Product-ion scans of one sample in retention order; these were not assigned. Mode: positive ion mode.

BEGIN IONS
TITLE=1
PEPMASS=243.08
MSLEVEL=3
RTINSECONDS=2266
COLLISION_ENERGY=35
132.070 139
197.017 999
215.088 253
224.981 748
225.985 42
END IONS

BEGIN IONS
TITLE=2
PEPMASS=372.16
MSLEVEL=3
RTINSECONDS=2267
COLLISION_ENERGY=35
215.120 181
225.147 36
243.111 999
259.265 53
326.386 48
344.179 79
354.221 118
END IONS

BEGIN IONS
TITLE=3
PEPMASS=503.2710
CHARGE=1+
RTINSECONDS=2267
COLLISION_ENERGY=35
197.125 99
215.264 27
225.022 61
243.131 999
261.042 749
372.234 916
390.214 35
400.382 20
457.230 52
485.305 527
END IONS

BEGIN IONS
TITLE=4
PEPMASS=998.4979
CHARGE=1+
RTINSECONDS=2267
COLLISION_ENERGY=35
425.172 20
453.061 28
498.249 56
510.379 30
525.406 37
581.413 28
597.403 55
609.214 42
613.475 26
630.429 163
682.380 35
710.385 286
759.279 25
767.453 71
838.579 63
848.688 58
865.976 45
866.582 576
963.454 45
981.437 999
END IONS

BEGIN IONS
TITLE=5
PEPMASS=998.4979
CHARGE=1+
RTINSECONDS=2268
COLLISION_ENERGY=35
453.186 37
498.293 60
510.236 42
581.431 20
597.381 75
609.302 56
613.417 44
627.314 20
630.422 214
631.457 71
682.405 33
710.460 367
711.460 127
767.474 63
768.458 25
838.457 65
839.485 37
848.494 87
849.511 37
866.501 724
867.531 315
963.447 49
964.579 32
980.976 271
981.595 999
982.516 581
END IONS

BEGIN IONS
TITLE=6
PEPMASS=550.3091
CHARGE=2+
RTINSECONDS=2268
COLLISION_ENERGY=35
175.081 110
228.949 41
288.243 276
324.161 102
379.772 52
401.347 103
427.770 218
436.335 415
438.148 101
515.465 368
524.077 114
532.868 999
541.497 107
567.412 199
644.457 385
681.202 59
741.489 72
758.543 494
759.563 59
777.494 73
794.457 414
795.428 109
871.598 352
872.598 52
890.357 83
907.363 452
908.356 148
925.560 68
END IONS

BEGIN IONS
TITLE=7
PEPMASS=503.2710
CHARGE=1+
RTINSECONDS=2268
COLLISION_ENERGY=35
197.112 127
198.180 70
215.180 38
225.073 70
226.003 22
243.119 999
244.180 576
261.096 729
262.092 368
372.187 690
373.163 671
390.310 21
391.249 31
401.228 23
457.248 32
458.307 61
468.235 30
485.354 321
486.391 544
492.956 28
END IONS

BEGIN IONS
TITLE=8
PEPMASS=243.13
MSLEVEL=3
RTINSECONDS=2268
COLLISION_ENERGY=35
85.992 24
132.041 103
197.059 999
215.048 256
225.062 746
225.971 32
END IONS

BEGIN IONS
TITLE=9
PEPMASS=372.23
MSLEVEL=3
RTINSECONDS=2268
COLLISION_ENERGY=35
215.092 160
225.204 51
243.013 999
259.183 26
326.169 43
344.168 76
354.150 86
END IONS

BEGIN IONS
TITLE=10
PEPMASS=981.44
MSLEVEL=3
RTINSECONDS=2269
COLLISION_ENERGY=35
340.348 82
425.039 89
453.158 204
482.323 112
484.214 135
510.220 289
597.404 193
609.316 83
613.470 559
640.451 125
710.495 911
735.281 72
753.409 76
767.455 77
825.418 191
834.354 109
848.597 101
852.579 224
866.442 279
868.533 131
879.508 137
882.421 180
909.572 75
935.290 139
945.500 226
953.561 335
962.884 229
963.507 999
END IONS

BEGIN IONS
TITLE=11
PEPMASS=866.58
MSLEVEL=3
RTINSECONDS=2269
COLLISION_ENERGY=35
369.266 83
396.204 149
453.112 125
468.319 128
470.317 43
498.403 209
507.376 37
509.620 101
510.323 329
525.393 128
581.315 131
593.539 88
609.356 224
627.278 101
638.446 182
640.387 64
692.221 49
707.809 31
710.348 59
735.349 27
737.447 250
751.476 65
753.491 97
769.525 28
790.473 52
821.665 72
838.471 427
848.474 999
END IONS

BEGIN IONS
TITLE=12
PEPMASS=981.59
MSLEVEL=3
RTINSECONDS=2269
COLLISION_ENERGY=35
385.240 116
470.176 95
484.278 172
498.420 180
510.240 293
522.287 83
581.354 180
583.425 96
595.302 82
597.324 109
612.659 79
613.355 662
622.347 79
640.436 142
710.393 820
742.353 76
749.608 105
791.347 134
825.402 194
852.569 90
866.446 375
879.580 122
882.538 109
898.650 96
936.344 91
953.383 226
963.516 999
964.661 159
END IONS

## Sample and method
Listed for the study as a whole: food metagenome, blank sample
Mass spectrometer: LTQ-FT (Thermo Fisher Scientific)
Run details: organism: food metagenome; food: Cheeses (processed)
Title: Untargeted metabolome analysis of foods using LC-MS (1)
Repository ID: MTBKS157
